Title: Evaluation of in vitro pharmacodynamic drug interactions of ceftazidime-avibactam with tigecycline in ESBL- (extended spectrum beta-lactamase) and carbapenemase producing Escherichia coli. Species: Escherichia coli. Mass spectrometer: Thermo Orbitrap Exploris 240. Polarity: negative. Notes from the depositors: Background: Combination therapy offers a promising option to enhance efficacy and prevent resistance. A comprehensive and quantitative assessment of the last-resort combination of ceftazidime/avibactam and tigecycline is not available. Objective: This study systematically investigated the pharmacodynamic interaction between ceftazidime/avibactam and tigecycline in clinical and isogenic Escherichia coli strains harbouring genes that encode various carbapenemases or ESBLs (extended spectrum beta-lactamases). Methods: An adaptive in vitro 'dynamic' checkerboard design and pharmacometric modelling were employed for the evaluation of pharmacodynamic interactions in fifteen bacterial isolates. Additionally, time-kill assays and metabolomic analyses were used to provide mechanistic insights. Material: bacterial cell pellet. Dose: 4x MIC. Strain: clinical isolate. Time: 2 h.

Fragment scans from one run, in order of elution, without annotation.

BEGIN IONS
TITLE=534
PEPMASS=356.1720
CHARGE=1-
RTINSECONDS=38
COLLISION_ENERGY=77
52.8077 100
61.9888 91
70.5423 83
80.8018 82
82.7633 84
105.0370 83
END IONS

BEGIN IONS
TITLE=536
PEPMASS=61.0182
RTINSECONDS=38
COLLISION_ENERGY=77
60.9934 1
61.0182 100
END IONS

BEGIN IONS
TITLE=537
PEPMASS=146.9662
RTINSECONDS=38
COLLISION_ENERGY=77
45.9936 4
61.9885 100
END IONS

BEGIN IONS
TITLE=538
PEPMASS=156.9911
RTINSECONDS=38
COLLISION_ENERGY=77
59.0140 100
130.0406 22
END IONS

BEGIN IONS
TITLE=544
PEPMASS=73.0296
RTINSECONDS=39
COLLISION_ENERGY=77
73.0296 100
END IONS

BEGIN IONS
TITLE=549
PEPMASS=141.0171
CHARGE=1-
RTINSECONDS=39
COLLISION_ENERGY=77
59.0140 100
END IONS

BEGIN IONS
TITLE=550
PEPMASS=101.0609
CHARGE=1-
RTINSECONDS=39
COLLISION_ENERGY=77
56.0888 4
101.0610 100
END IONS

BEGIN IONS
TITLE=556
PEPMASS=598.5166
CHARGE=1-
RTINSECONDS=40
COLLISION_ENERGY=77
79.9576 100
96.9604 87
113.0608 44
175.0769 56
478.1671 40
539.5377 99
END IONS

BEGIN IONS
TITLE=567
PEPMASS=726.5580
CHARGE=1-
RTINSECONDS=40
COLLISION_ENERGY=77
79.0615 5
173.0609 4
191.0358 7
191.0711 9
201.0560 7
203.0349 5
204.0428 16
205.0509 4
218.0585 23
219.0661 75
233.0821 34
234.0859 12
248.1056 13
249.1089 5
287.1285 9
696.5114 27
711.5358 100
726.5571 5
END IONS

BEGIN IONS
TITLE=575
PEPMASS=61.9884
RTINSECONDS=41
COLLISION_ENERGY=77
45.9935 8
61.9885 100
END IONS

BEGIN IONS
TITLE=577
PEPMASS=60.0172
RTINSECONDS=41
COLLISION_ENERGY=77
59.9855 1
60.0173 100
END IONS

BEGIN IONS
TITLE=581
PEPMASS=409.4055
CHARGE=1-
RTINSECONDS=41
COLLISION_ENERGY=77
409.2596 1
409.3134 8
409.4057 100
END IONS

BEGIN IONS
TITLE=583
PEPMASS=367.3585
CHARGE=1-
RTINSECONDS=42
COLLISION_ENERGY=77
367.2650 5
367.3586 100
367.4547 1
END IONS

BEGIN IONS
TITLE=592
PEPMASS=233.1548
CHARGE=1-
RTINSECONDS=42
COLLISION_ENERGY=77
233.0756 1
233.0926 1
233.1068 1
233.1552 100
233.1906 17
233.2161 1
END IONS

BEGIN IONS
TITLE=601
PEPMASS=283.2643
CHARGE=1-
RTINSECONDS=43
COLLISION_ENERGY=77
283.1155 1
283.1808 1
283.2645 100
283.3309 1
283.3461 1
END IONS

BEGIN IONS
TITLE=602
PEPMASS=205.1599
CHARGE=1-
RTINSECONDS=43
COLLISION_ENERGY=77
189.1286 1
205.1600 100
END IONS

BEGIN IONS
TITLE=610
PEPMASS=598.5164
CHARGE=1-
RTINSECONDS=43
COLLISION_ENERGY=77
73.0297 5
79.9575 64
95.9525 17
96.9602 100
539.5346 7
END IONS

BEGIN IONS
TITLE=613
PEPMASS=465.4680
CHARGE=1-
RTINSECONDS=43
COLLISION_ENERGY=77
57.0346 2
59.0141 1
73.0296 1
79.9575 2
96.9604 2
113.0614 1
465.4736 100
END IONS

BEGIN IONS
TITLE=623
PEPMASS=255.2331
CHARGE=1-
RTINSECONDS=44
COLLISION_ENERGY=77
255.1657 1
255.2331 100
END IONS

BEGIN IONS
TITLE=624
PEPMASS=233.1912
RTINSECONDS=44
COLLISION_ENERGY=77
233.0928 1
233.1550 100
233.1894 8
233.2165 1
END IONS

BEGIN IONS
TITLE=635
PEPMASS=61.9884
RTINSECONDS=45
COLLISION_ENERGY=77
45.9935 7
61.9884 100
END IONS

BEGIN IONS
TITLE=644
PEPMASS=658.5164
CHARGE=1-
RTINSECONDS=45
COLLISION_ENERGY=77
283.2642 31
374.2450 100
END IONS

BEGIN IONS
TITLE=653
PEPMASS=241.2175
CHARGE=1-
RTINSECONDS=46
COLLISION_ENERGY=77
225.0260 3
241.2175 100
END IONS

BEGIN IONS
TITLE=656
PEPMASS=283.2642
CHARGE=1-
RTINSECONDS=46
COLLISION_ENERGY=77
283.1813 1
283.2644 100
END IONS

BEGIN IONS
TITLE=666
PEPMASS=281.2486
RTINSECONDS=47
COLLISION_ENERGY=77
154.0878 1
281.2487 100
END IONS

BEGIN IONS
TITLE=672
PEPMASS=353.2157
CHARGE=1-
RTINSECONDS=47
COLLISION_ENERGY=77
79.9575 77
95.9524 17
96.9602 100
119.0503 10
122.9758 5
183.0123 20
END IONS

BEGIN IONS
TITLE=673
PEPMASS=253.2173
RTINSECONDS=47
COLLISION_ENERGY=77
253.1478 1
253.2175 100
253.2722 1
253.2868 1
END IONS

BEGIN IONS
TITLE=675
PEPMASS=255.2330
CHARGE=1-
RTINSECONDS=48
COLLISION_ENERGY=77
255.1617 1
255.2331 100
255.2886 1
END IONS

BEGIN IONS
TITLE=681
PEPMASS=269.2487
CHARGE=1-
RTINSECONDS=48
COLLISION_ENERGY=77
269.1861 1
269.2487 100
269.3263 1
END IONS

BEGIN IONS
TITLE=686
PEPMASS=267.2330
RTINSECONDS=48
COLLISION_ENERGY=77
98.9562 1
267.2332 100
END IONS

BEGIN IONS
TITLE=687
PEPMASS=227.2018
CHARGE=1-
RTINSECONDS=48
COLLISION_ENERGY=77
227.1250 1
227.2019 100
END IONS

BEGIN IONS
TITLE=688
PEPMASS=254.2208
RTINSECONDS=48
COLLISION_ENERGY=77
254.1518 1
254.2209 100
254.2916 1
END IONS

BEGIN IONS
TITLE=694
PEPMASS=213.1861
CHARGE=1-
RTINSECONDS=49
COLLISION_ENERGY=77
213.1312 1
213.1862 100
END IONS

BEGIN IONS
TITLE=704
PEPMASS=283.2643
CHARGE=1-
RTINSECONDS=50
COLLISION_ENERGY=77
265.2534 1
283.2643 100
END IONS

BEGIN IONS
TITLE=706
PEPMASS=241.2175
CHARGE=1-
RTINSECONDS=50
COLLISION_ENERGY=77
241.1324 1
241.2175 100
END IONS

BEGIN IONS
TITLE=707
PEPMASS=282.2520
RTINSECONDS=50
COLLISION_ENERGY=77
282.1454 1
282.1705 1
282.2522 100
END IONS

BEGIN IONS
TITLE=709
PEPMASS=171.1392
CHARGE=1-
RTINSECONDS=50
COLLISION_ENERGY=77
126.9959 1
171.1393 100
END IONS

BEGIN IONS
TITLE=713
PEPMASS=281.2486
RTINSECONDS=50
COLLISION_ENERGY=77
281.1663 1
281.2487 100
281.3136 1
END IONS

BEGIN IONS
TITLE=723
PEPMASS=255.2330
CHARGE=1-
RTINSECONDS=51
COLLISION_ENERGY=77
237.2236 1
255.2330 100
END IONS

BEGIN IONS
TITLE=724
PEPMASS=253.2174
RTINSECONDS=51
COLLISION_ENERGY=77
253.1480 1
253.2175 100
END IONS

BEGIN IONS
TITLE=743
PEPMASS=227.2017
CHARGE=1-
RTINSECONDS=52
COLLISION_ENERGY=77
57.0346 1
227.2018 100
END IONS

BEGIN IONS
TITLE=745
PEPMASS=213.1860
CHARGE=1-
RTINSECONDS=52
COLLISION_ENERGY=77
169.1601 3
213.1862 100
END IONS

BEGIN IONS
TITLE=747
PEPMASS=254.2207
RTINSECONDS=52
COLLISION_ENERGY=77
254.2209 100
END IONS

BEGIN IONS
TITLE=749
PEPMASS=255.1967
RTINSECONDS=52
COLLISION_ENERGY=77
255.2026 3
255.2330 100
END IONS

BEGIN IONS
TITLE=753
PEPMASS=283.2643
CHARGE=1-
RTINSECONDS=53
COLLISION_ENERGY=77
283.1860 1
283.1956 1
283.2645 100
END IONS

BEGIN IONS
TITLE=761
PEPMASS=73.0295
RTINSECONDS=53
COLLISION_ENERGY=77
73.0296 100
END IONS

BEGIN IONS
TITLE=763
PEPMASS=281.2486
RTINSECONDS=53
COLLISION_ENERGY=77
237.1851 1
281.2488 100
END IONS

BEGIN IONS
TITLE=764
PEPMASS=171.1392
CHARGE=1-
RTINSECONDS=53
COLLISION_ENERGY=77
171.1016 1
171.1086 1
171.1393 100
END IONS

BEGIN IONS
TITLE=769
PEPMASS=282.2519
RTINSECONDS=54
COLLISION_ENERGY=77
118.0852 1
126.9972 1
159.8212 1
166.8750 1
282.2522 100
END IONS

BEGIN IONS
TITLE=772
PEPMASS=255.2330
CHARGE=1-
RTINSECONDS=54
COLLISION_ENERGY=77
255.2038 3
255.2331 100
255.3029 1
END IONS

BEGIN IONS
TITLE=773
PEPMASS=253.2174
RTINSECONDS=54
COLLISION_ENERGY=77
209.1545 1
253.2175 100
END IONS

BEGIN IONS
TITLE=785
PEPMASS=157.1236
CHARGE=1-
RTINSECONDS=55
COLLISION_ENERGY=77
157.0795 1
157.0898 1
157.1236 100
157.1502 1
157.1574 1
157.1784 1
END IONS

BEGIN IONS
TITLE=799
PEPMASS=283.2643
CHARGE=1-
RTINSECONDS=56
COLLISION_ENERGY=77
283.1570 1
283.2644 100
283.3295 1
END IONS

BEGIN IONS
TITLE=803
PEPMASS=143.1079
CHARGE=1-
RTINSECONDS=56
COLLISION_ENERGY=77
143.0700 1
143.0775 1
143.1080 100
END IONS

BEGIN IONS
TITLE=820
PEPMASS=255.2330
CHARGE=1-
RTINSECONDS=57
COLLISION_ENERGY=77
255.1408 1
255.2070 3
255.2331 100
END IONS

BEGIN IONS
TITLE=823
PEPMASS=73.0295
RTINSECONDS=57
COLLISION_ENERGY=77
73.0296 100
END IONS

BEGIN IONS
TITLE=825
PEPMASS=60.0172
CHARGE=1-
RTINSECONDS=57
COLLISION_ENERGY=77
60.0173 100
END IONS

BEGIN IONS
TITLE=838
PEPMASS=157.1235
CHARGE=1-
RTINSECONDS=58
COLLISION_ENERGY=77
59.0139 1
157.1237 100
END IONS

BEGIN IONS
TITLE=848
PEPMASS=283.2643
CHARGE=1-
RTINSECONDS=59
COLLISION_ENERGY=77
265.2526 1
283.2645 100
END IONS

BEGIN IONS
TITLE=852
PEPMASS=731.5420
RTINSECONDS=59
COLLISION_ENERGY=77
78.9591 40
140.0120 6
152.9960 12
253.2174 100
255.2328 18
256.2366 11
267.2331 69
268.2362 7
269.2469 7
270.2515 4
281.2485 18
282.2519 15
295.2642 41
296.2677 35
END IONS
